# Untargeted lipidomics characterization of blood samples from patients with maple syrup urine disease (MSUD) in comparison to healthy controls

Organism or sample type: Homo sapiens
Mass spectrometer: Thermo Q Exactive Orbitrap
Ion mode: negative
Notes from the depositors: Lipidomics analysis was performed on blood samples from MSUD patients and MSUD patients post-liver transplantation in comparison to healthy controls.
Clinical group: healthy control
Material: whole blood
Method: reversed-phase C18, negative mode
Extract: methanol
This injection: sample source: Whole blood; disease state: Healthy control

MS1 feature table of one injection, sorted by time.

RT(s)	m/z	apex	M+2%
260	633.0359	2.4e4	-
260	704.5678	2.2e4	-
260	303.1451	2.2e4	-
260	285.1710	2.1e4	-
260	299.1139	2.0e4	-
260	135.0439	2.0e4	-
260	281.1872	1.9e4	-
260	788.5460	1.8e4	-
260	233.1029	1.7e4	-
260	366.2699	3.4e4	-
260	199.0607	2.4e4	-
260	347.1350	1.9e4	-
260	426.1869	1.8e4	-
261	134.8638	1.6e4	-
261	261.1345	1.9e4	-
262	536.3813	3.5e4	-
262	820.5595	1.7e4	-
262	195.1496	1.4e4	-
262	471.3327	1.4e4	-
263	409.1461	2.4e4	-
263	848.6505	2.0e4	-
263	231.1236	1.9e4	-
263	197.1177	1.8e4	-
263	423.1619	2.4e4	-
263	195.1020	1.9e4	-
263	299.2230	1.8e4	-
263	167.0704	1.8e4	-
263	437.1773	1.7e4	-
264	397.2448	2.0e4	-
264	811.5332	1.9e4	-
264	678.5520	1.7e4	-
264	143.9903	1.6e4	-
264	271.1554	1.4e4	-
264	375.1665	2.1e4	-
264	215.1649	2.1e4	-
264	327.2332	2.0e4	-
264	310.1778	1.9e4	-
264	247.0136	1.6e4	-
265	551.0329	4.7e4	-
265	412.1205	2.9e4	-
265	343.1764	1.7e4	-
265	297.1707	1.8e4	-
265	208.0150	1.7e4	-
266	385.1401	4.1e4	-
266	789.6134	1.6e4	-
266	130.0577	1.5e4	-
266	397.1487	2.2e4	-
266	253.1446	1.7e4	-
266	135.0439	1.6e4	-
266	193.8536	1.6e4	-
266	651.5207	1.5e4	-
266	557.3337	1.4e4	-
267	498.1712	3.3e4	-
267	315.2543	2.1e4	-
267	339.2214	2.1e4	-
267	224.0276	2.1e4	-
267	751.5483	1.9e4	-
267	303.1088	1.8e4	-
267	704.5679	1.7e4	-
267	599.3806	1.7e4	-
267	369.1276	1.1e5	-
267	314.1684	5.1e4	-
267	379.1564	4.5e4	-
267	659.3430	3.2e4	-
267	367.2323	2.2e4	-
267	288.9957	2.1e4	-
267	134.8637	2.0e4	-
267	245.0667	1.9e4	-
267	339.1830	1.9e4	-
267	512.3617	1.8e4	-
267	435.2024	1.7e4	-
267	275.1503	1.7e4	-
267	275.1141	1.7e4	-
267	485.3486	1.6e4	-
267	200.0922	1.6e4	-
267	189.0762	1.4e4	-
267	225.0250	1.8e4	-
267	269.1032	1.5e4	-
269	247.1187	2.0e4	-
269	495.4424	1.7e4	-
269	709.5630	1.6e4	-
269	410.1621	1.2e5	-
269	469.0296	8.9e4	-
269	649.0102	4.1e4	-
269	664.9839	3.1e4	-
269	255.0876	2.4e4	-
269	388.0300	2.2e4	-
269	233.1029	2.0e4	-
269	413.2219	2.0e4	-
269	239.1586	1.8e4	-
270	271.1555	1.5e4	-
270	250.1449	1.4e4	-
270	842.5912	2.3e4	-
270	820.6046	1.6e4	-
270	324.1723	1.6e4	-
270	811.5330	1.5e4	-
271	283.1191	2.2e4	-
271	179.0738	2.0e4	-
271	341.2231	1.9e4	-
271	695.4135	1.9e4	-
